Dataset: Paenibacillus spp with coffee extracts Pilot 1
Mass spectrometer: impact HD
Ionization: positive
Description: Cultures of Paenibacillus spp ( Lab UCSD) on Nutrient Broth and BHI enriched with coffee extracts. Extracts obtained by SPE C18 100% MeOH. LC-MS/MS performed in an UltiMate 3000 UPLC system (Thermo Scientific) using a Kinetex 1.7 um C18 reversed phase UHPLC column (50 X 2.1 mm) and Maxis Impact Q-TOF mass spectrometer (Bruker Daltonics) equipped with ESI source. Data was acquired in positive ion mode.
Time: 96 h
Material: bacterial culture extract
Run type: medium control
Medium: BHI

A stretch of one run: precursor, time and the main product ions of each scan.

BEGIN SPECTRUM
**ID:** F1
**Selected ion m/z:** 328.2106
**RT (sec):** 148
MZ	RelativeIntensity
70.021	70
71.025	4
72.038	13
84.004	3
84.040	10
86.056	18
98.022	4
110.035	12
112.050	3
120.047	8
129.070	15
132.071	3
136.045	5
169.106	40
183.123	10
185.139	4
197.105	5
211.124	3
215.117	27
229.134	100
230.138	7
244.144	4
END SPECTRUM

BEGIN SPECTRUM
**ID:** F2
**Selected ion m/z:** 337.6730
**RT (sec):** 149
MZ	RelativeIntensity
70.021	37
72.038	21
84.040	12
86.020	9
116.036	22
120.047	10
129.070	13
130.018	37
136.045	51
143.087	76
147.047	63
169.079	7
171.086	11
181.108	7
183.123	7
227.082	26
233.108	61
244.110	100
245.113	8
261.106	21
281.181	8
299.193	10
END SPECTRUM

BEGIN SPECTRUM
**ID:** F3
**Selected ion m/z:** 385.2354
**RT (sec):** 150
MZ	RelativeIntensity
70.021	18
86.056	9
127.054	43
128.057	3
143.088	4
155.053	42
156.056	3
169.107	8
171.086	4
215.117	100
216.121	10
226.134	3
254.132	2
255.116	4
272.144	22
273.147	2
END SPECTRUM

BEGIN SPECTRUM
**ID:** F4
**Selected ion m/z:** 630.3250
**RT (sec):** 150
MZ	RelativeIntensity
70.022	3
120.047	3
129.070	7
130.018	4
147.047	19
217.109	2
222.103	3
227.082	6
240.115	8
244.110	100
245.113	16
246.115	2
337.176	3
359.198	3
369.182	9
370.186	2
387.194	8
388.197	2
391.189	10
392.191	2
484.251	3
630.324	19
END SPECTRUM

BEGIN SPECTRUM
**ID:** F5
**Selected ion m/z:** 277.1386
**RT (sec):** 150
MZ	RelativeIntensity
70.021	5
84.004	6
84.040	5
86.056	28
91.015	15
98.938	10
103.018	10
107.013	55
110.035	4
114.056	5
119.015	18
120.047	100
121.032	9
121.050	5
129.070	6
136.044	73
137.047	6
148.046	4
166.058	4
171.086	13
204.115	10
232.113	4
END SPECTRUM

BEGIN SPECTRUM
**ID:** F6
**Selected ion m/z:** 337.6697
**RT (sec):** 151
MZ	RelativeIntensity
70.021	55
72.037	24
84.040	30
86.057	15
110.035	16
116.036	36
120.047	30
129.070	37
130.018	41
136.045	79
143.088	94
147.046	68
159.063	15
171.087	16
181.108	15
183.124	14
227.082	29
233.109	61
244.111	100
261.105	20
281.181	15
299.193	19
END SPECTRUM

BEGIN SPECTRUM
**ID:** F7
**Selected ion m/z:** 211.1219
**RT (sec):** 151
MZ	RelativeIntensity
70.022	32
86.056	22
98.022	24
109.051	2
110.034	4
111.991	4
113.035	3
114.056	11
126.046	4
127.054	5
137.040	6
138.096	47
139.100	3
153.037	14
154.045	100
155.050	9
155.125	13
166.095	3
183.124	24
194.094	5
211.122	32
END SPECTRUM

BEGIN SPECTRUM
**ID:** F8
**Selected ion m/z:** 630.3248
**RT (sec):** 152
MZ	RelativeIntensity
70.022	11
112.052	13
147.047	19
157.080	12
183.099	23
213.065	18
227.093	34
229.135	74
244.110	100
245.113	17
255.091	55
272.119	62
358.144	16
375.171	18
386.140	17
403.168	18
501.210	14
518.236	48
519.239	11
614.297	48
615.298	12
630.323	19
END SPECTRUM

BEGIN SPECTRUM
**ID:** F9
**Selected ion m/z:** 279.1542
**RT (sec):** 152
MZ	RelativeIntensity
69.026	8
70.022	5
84.004	4
84.040	5
86.056	83
91.015	10
98.938	7
103.017	9
107.013	24
110.036	4
119.015	7
120.047	100
121.031	4
121.050	7
129.070	5
131.016	3
136.044	37
137.048	3
146.031	3
166.059	9
171.086	6
204.116	4
END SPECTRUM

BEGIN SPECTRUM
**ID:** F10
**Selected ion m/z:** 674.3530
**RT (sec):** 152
MZ	RelativeIntensity
70.022	6
127.053	5
129.069	9
147.047	11
155.054	6
171.051	9
183.123	6
227.082	6
229.133	6
233.108	31
244.110	100
244.146	6
245.111	18
261.106	23
279.118	8
299.194	5
376.179	10
414.230	9
504.240	12
505.243	6
559.324	5
672.335	13
END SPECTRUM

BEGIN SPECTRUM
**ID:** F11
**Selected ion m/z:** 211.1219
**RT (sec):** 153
MZ	RelativeIntensity
70.022	38
86.056	25
98.022	31
110.027	2
111.992	4
113.036	2
114.057	11
125.038	2
126.046	4
127.054	4
137.040	5
138.097	49
139.100	2
153.037	17
154.045	100
155.050	9
155.126	15
166.095	2
183.124	22
194.093	4
211.122	25
END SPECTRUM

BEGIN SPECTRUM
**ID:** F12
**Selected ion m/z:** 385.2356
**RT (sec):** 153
MZ	RelativeIntensity
70.021	21
86.056	10
110.036	3
120.046	2
127.054	46
128.038	2
128.057	3
143.087	4
155.053	41
156.056	3
169.107	8
171.086	4
215.117	100
216.120	10
226.134	3
254.133	3
255.115	4
272.144	18
END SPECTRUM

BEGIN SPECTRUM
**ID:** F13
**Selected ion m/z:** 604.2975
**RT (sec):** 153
MZ	RelativeIntensity
70.022	13
116.036	18
136.044	54
169.107	71
197.105	70
227.082	85
228.086	11
229.097	14
233.109	73
234.112	13
245.094	12
261.106	100
262.109	20
326.159	92
327.162	18
342.170	16
360.181	41
441.228	27
461.234	16
489.230	83
490.234	25
604.297	47
END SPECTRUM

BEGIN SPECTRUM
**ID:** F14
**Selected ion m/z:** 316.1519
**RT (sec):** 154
MZ	RelativeIntensity
70.022	16
104.016	4
112.051	11
115.052	3
120.047	2
140.051	3
141.072	5
155.089	2
157.080	5
183.099	16
185.068	3
195.053	6
200.128	20
212.081	2
213.065	19
227.093	9
229.134	6
255.091	11
272.119	100
273.121	10
298.138	2
END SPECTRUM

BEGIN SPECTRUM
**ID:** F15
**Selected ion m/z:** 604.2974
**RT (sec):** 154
MZ	RelativeIntensity
70.022	19
116.036	20
136.044	64
169.107	75
197.105	76
227.082	91
228.086	12
229.098	16
233.109	77
234.112	11
245.094	12
261.106	100
262.109	19
326.159	90
327.162	17
342.170	15
360.181	37
441.228	25
461.234	16
489.230	70
490.233	22
604.297	39
END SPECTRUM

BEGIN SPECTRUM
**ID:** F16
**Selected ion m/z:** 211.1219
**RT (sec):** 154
MZ	RelativeIntensity
70.021	36
86.056	24
98.022	31
110.025	3
111.992	3
113.036	2
114.056	12
125.038	3
126.045	4
127.053	5
137.040	6
138.097	47
139.100	4
153.037	16
154.045	100
155.050	8
155.126	16
183.124	24
194.095	4
211.122	29
END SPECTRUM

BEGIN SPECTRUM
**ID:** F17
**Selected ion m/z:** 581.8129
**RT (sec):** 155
MZ	RelativeIntensity
86.020	12
127.053	8
143.051	16
143.087	38
155.053	17
171.050	44
171.086	8
183.124	38
211.123	12
268.113	13
353.208	29
381.204	12
410.234	8
411.719	38
412.221	19
438.228	12
440.231	8
496.757	100
497.259	61
497.760	17
555.286	40
556.289	11
END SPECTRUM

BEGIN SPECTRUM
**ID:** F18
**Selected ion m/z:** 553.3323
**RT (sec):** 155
MZ	RelativeIntensity
70.021	9
86.056	2
120.047	9
130.017	4
136.044	11
147.047	23
169.107	4
183.124	17
184.127	2
197.105	3
211.122	28
212.125	3
227.083	6
244.110	100
245.095	38
246.099	5
283.128	5
292.187	3
310.199	4
343.187	2
553.333	8
END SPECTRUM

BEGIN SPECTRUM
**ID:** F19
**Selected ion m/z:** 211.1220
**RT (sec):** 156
MZ	RelativeIntensity
70.022	53
72.002	3
86.056	24
98.022	29
110.027	3
111.991	5
113.036	2
114.057	18
125.037	2
126.045	4
127.054	6
137.040	5
138.097	45
139.100	3
153.037	18
154.045	100
155.050	7
155.126	12
166.095	4
183.124	22
194.094	5
211.122	30
END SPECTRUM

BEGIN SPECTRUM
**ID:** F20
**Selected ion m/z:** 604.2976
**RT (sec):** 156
MZ	RelativeIntensity
70.021	19
116.036	23
136.045	65
169.107	79
197.105	76
227.083	90
229.098	16
233.109	80
234.111	14
245.094	13
261.106	100
262.110	19
326.158	94
327.162	17
342.171	16
360.181	44
361.185	11
441.228	23
461.233	17
489.230	68
490.233	21
604.297	37
END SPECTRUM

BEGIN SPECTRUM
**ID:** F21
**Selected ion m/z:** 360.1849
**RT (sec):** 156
MZ	RelativeIntensity
70.022	39
72.037	4
84.040	6
86.056	13
104.016	28
110.035	9
116.037	5
120.047	11
129.070	10
132.069	4
136.044	5
141.071	5
143.088	5
159.064	5
166.059	6
169.107	21
181.072	10
183.125	9
188.047	12
201.083	7
229.134	100
230.137	10
END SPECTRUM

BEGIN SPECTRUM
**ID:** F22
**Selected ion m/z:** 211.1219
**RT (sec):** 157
MZ	RelativeIntensity
70.021	100
71.025	4
72.001	25
84.041	5
86.057	18
98.022	42
110.033	10
111.991	4
114.057	56
127.054	8
137.040	5
138.096	87
139.100	8
153.037	15
154.045	94
155.049	8
155.125	14
166.096	14
167.126	4
183.124	28
194.093	11
211.122	70
END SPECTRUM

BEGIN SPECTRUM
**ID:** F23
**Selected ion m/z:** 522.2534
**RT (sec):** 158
MZ	RelativeIntensity
70.021	3
86.020	32
86.056	6
120.047	4
129.070	5
132.070	4
136.044	35
137.048	3
143.051	31
143.087	4
155.053	4
171.050	62
172.052	6
189.063	4
189.099	16
193.073	25
194.077	4
211.123	4
302.157	100
303.161	18
327.110	4
345.122	6
END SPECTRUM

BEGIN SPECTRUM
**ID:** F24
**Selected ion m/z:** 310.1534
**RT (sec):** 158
MZ	RelativeIntensity
70.021	42
84.040	18
86.056	5
98.937	12
101.070	4
104.016	31
110.036	12
116.952	6
120.047	30
129.070	35
130.054	28
136.045	5
147.083	47
209.106	5
217.112	42
226.135	19
227.119	4
244.147	100
245.111	12
245.149	9
300.156	10
303.108	5
END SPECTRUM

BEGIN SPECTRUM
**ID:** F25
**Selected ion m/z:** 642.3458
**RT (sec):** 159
MZ	RelativeIntensity
70.022	9
115.052	14
118.052	7
143.088	7
198.101	25
217.097	6
226.098	99
227.101	13
229.098	7
241.063	5
258.091	8
314.158	8
327.154	5
355.150	44
356.153	9
357.166	17
375.179	9
454.224	5
455.209	17
472.235	100
473.238	26
525.263	6
END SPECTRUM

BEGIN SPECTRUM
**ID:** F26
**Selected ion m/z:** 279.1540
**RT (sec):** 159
MZ	RelativeIntensity
86.056	11
103.017	11
120.047	100
121.050	6
166.058	2
END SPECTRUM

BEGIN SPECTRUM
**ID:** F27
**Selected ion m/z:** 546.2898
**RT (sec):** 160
MZ	RelativeIntensity
70.022	20
86.057	7
116.036	14
120.046	7
129.069	17
136.044	30
143.087	13
155.053	7
171.050	11
171.086	11
183.124	20
211.122	24
216.077	20
233.109	100
234.112	16
257.116	10
261.106	54
262.108	9
279.118	18
286.161	13
344.179	13
376.177	15
END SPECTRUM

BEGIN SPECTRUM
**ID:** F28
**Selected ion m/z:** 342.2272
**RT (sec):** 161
MZ	RelativeIntensity
70.022	27
86.056	13
98.022	2
183.124	12
211.121	3
229.134	100
230.137	8
END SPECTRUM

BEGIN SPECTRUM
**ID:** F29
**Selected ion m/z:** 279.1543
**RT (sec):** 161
MZ	RelativeIntensity
84.040	2
86.056	11
91.015	3
103.017	12
107.013	8
120.047	100
121.050	6
129.069	2
136.044	10
204.115	4
END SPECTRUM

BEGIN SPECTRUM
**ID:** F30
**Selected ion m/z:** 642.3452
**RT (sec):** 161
MZ	RelativeIntensity
70.022	20
110.036	9
115.052	15
129.071	9
136.045	11
171.050	10
198.101	21
217.097	26
226.098	100
227.099	13
235.097	11
244.112	9
245.094	16
269.090	10
314.157	29
355.150	39
357.165	16
375.178	11
397.157	11
455.209	13
472.234	83
473.238	23
END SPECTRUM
